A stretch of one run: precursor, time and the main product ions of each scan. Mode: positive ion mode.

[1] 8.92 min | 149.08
#m/z (Th)  relative abundance
105.034  52
107.060  10
108.056  11
108.068  7
109.064  3
121.029  24
122.071  61
131.049  5
140.082  19
149.082  100

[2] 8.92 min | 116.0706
#m/z (Th)  relative abundance
115.964  10
116.071  100
116.107  18
116.143  67

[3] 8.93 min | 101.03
#m/z (Th)  relative abundance
101.035  66
101.071  100
101.079  21
101.108  40

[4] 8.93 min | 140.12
#m/z (Th)  relative abundance
111.092  5
116.972  100
122.071  68
123.056  9
123.092  21
140.118  33

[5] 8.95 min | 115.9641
#m/z (Th)  relative abundance
115.964  3
116.071  100
116.096  2
116.107  19
116.144  58

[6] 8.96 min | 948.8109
#m/z (Th)  relative abundance
197.011  15
198.990  7
213.006  29
214.985  23
229.001  100
232.995  10
240.983  15
247.012  20
254.962  20
254.999  16
256.977  7
267.089  13
268.977  10
270.994  8
281.106  18
283.084  12
325.076  26
339.092  11
435.277  9
577.355  7
601.485  57
769.673  71

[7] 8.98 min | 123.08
#m/z (Th)  relative abundance
123.055  3
123.067  14
123.079  100
123.092  67
123.117  13

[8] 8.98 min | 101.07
#m/z (Th)  relative abundance
101.035  60
101.071  100
101.079  20
101.108  42

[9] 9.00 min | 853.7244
#m/z (Th)  relative abundance
109.101  3
135.117  3
283.263  100
283.290  4
284.266  67
284.297  4
399.251  3
489.451  3
524.875  3
549.489  29
571.465  19
597.481  3
625.513  5
853.724  52

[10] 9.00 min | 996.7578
#m/z (Th)  relative abundance
147.120  57
197.011  28
209.047  41
213.007  31
214.985  27
229.001  100
240.983  19
254.962  24
254.999  29
267.089  25
268.978  23
281.105  36
283.085  20
293.141  48
297.099  29
325.077  67
339.090  42
341.071  20
379.251  18
409.170  43
433.298  55
601.484  72

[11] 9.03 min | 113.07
#m/z (Th)  relative abundance
100.966  3
113.071  100

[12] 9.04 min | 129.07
#m/z (Th)  relative abundance
111.081  10
111.092  7
112.095  100

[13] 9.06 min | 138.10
#m/z (Th)  relative abundance
110.071  1
111.092  6
121.076  32
138.102  100

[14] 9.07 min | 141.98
#m/z (Th)  relative abundance
100.051  100
100.087  20
100.957  9
113.964  19
118.967  60
125.107  14

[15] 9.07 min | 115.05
#m/z (Th)  relative abundance
115.050  28
115.076  13
115.087  21
115.095  100
115.123  6

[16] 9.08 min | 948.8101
#m/z (Th)  relative abundance
197.012  17
213.006  30
214.986  30
229.001  100
232.996  15
240.983  15
247.011  22
254.961  24
254.998  20
256.978  10
267.089  14
268.978  11
281.105  14
283.084  15
297.099  11
325.078  23
339.094  10
435.277  12
449.292  12
493.264  11
601.487  62
769.673  73

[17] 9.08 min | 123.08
#m/z (Th)  relative abundance
122.982  2
123.068  13
123.080  100
123.092  75
123.117  12

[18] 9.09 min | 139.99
#m/z (Th)  relative abundance
111.092  5
116.972  100
122.071  57
123.055  5
123.092  17

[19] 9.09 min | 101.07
#m/z (Th)  relative abundance
101.035  63
101.071  100
101.079  20
101.108  43

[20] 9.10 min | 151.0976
#m/z (Th)  relative abundance
107.086  9
109.065  2
109.076  7
109.101  2
110.071  48
111.079  69
124.087  14
133.101  3
134.071  12
151.098  100

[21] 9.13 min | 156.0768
#m/z (Th)  relative abundance
110.072  100
113.108  3
114.066  18
139.074  27
139.123  3
156.079  14

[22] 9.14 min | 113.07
#m/z (Th)  relative abundance
111.091  4
113.071  100

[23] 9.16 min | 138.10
#m/z (Th)  relative abundance
109.076  1
110.071  1
111.092  7
121.076  32
138.102  100

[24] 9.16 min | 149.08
#m/z (Th)  relative abundance
105.034  47
107.061  13
108.056  13
108.068  6
109.064  4
121.029  22
122.071  62
131.049  5
132.056  2
140.082  22
149.082  100

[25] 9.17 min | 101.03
#m/z (Th)  relative abundance
101.035  63
101.071  100
101.079  24
101.108  39

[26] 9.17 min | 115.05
#m/z (Th)  relative abundance
115.050  37
115.076  16
115.087  21
115.095  100
115.124  4

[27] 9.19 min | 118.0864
#m/z (Th)  relative abundance
100.112  83
118.086  100

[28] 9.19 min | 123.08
#m/z (Th)  relative abundance
106.066  2
108.056  2
123.079  100

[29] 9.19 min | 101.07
#m/z (Th)  relative abundance
101.035  68
101.071  100
101.079  24
101.108  30

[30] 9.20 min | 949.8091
#m/z (Th)  relative abundance
197.011  17
213.005  33
214.985  26
229.001  100
230.002  37
232.996  16
240.984  9
247.012  17
254.963  19
254.997  16
255.962  14
281.106  19
283.083  16
297.100  9
325.079  17
326.077  8
339.093  9
559.515  30
601.483  37
602.486  54
769.670  22
770.674  84

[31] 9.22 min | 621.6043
#m/z (Th)  relative abundance
281.294  35
282.279  100
299.305  30

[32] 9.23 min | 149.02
#m/z (Th)  relative abundance
105.034  33
107.061  6
108.056  9
108.068  4
109.064  1
111.044  1
121.029  16
121.101  2
122.071  39
131.049  6
132.056  3
140.082  12
149.023  100

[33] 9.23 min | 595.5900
#m/z (Th)  relative abundance
162.042  5
232.047  7
281.294  25
282.277  100
283.281  82
299.304  33
300.309  21
337.760  7
396.909  6

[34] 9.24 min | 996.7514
#m/z (Th)  relative abundance
147.119  32
209.047  37
213.007  31
214.986  24
229.001  92
240.983  17
247.011  24
254.962  29
254.999  24
267.090  28
281.105  34
283.083  16
293.142  57
299.079  19
325.076  65
339.092  40
379.252  23
409.169  41
411.188  10
423.185  11
433.298  79
601.485  100

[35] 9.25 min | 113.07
#m/z (Th)  relative abundance
109.845  4
113.071  100

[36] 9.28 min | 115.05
#m/z (Th)  relative abundance
104.428  8
106.161  9
107.578  7
115.050  100

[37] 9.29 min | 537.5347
#m/z (Th)  relative abundance
281.295  23
282.279  100
299.305  13

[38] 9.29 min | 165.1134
#m/z (Th)  relative abundance
107.061  11
109.076  3
110.071  3
111.080  3
111.092  12
112.088  3
119.086  6
121.077  3
122.072  12
123.067  12
123.081  2
123.092  11
124.051  3
124.087  48
125.095  7
136.086  2
137.060  2
137.132  2
138.103  6
147.080  2
148.087  35
165.114  100

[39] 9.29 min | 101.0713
#m/z (Th)  relative abundance
101.035  63
101.071  100
101.079  24
101.108  38

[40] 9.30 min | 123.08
#m/z (Th)  relative abundance
123.067  14
123.079  100
123.092  65
123.117  6

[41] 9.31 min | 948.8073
#m/z (Th)  relative abundance
197.011  19
213.006  31
214.985  34
229.001  100
230.980  8
232.996  19
240.982  20
247.011  24
254.962  28
254.998  17
267.089  16
268.978  11
281.105  22
283.084  16
297.100  15
325.077  22
339.093  10
435.277  14
449.292  9
493.263  11
601.485  62
769.673  86

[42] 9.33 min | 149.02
#m/z (Th)  relative abundance
105.034  31
107.061  6
108.056  8
108.069  4
109.064  2
121.028  18
122.071  30
131.049  5
132.055  1
140.082  8
149.023  100

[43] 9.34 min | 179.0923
#m/z (Th)  relative abundance
110.071  4
120.056  3
136.087  4
137.082  100
138.103  6
162.102  6
179.093  24

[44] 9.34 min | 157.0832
#m/z (Th)  relative abundance
111.075  5
115.964  100
121.101  4
133.975  11
139.112  10
157.084  43

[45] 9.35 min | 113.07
#m/z (Th)  relative abundance
113.060  13
113.071  58
113.084  15
113.090  77
113.108  100

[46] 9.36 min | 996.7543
#m/z (Th)  relative abundance
147.119  38
209.048  31
213.007  24
214.985  24
229.001  100
240.983  17
247.012  18
254.963  26
254.999  19
256.977  15
267.089  21
268.978  18
281.105  36
283.084  15
293.141  39
299.079  16
325.077  51
339.093  34
379.251  21
409.171  38
433.297  65
601.486  70

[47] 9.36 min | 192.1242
#m/z (Th)  relative abundance
107.061  3
108.056  5
109.076  13
110.071  38
111.079  16
111.092  3
112.087  18
119.049  3
123.092  3
124.087  11
134.071  15
149.082  14
150.102  21
151.097  43
152.105  16
165.114  3
175.097  36
192.124  100

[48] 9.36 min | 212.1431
#m/z (Th)  relative abundance
120.081  29
181.101  27
212.143  100

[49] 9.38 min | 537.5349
#m/z (Th)  relative abundance
281.295  23
282.279  100
299.305  13

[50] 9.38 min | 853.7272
#m/z (Th)  relative abundance
109.101  10
127.163  4
239.236  5
294.281  5
425.305  4
498.923  5
549.485  24
551.504  29
571.469  10
573.481  18
575.504  41
597.482  17
603.534  9
853.724  100

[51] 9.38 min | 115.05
#m/z (Th)  relative abundance
115.050  28
115.095  100
115.123  12

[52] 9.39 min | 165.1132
#m/z (Th)  relative abundance
107.061  11
109.076  2
110.071  2
111.079  6
111.092  15
121.076  5
122.071  15
123.066  9
123.092  12
124.087  56
125.095  13
137.060  2
137.096  5
138.103  11
148.087  35
165.113  100

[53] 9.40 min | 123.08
#m/z (Th)  relative abundance
123.055  2
123.067  14
123.079  100
123.092  73
123.117  4

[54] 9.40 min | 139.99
#m/z (Th)  relative abundance
111.092  3
112.087  3
116.972  100
122.071  55
123.056  6
123.092  12

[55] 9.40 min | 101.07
#m/z (Th)  relative abundance
101.035  60
101.071  100
101.079  23
101.108  33

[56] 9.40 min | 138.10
#m/z (Th)  relative abundance
111.055  1
111.092  9
121.076  33
138.102  100

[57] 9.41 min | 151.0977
#m/z (Th)  relative abundance
107.060  2
107.086  7
109.065  3
109.076  9
110.071  48
111.079  69
124.087  13
134.071  10
151.098  100

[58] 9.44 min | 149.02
#m/z (Th)  relative abundance
105.034  26
107.061  5
108.056  7
108.068  3
121.028  14
122.071  33
131.049  3
132.055  1
140.082  11
149.023  100

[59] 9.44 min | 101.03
#m/z (Th)  relative abundance
101.035  61
101.071  100
101.079  24
101.108  30

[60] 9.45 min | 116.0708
#m/z (Th)  relative abundance
115.964  3
116.071  100
116.096  3
116.107  22
116.144  64

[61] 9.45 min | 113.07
#m/z (Th)  relative abundance
113.060  12
113.071  57
113.084  14
113.090  77
113.107  100

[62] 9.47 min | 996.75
#m/z (Th)  relative abundance
147.120  43
197.012  18
209.048  39
213.006  23
214.986  31
229.001  100
240.983  18
247.012  26
254.963  28
254.998  29
267.090  25
268.978  18
281.104  34
293.141  32
297.100  20
299.079  19
325.076  55
339.093  41
379.252  23
409.170  47
433.298  66
601.484  92

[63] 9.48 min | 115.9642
#m/z (Th)  relative abundance
115.964  5
116.071  100
116.107  15
116.144  69

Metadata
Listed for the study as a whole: Homo sapiens, Felis catus
Acquired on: qExactive
Extract: 70% methanol swab extract
Method: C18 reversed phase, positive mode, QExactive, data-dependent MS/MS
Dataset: Fermentation Festival Samples GNPS
MassIVE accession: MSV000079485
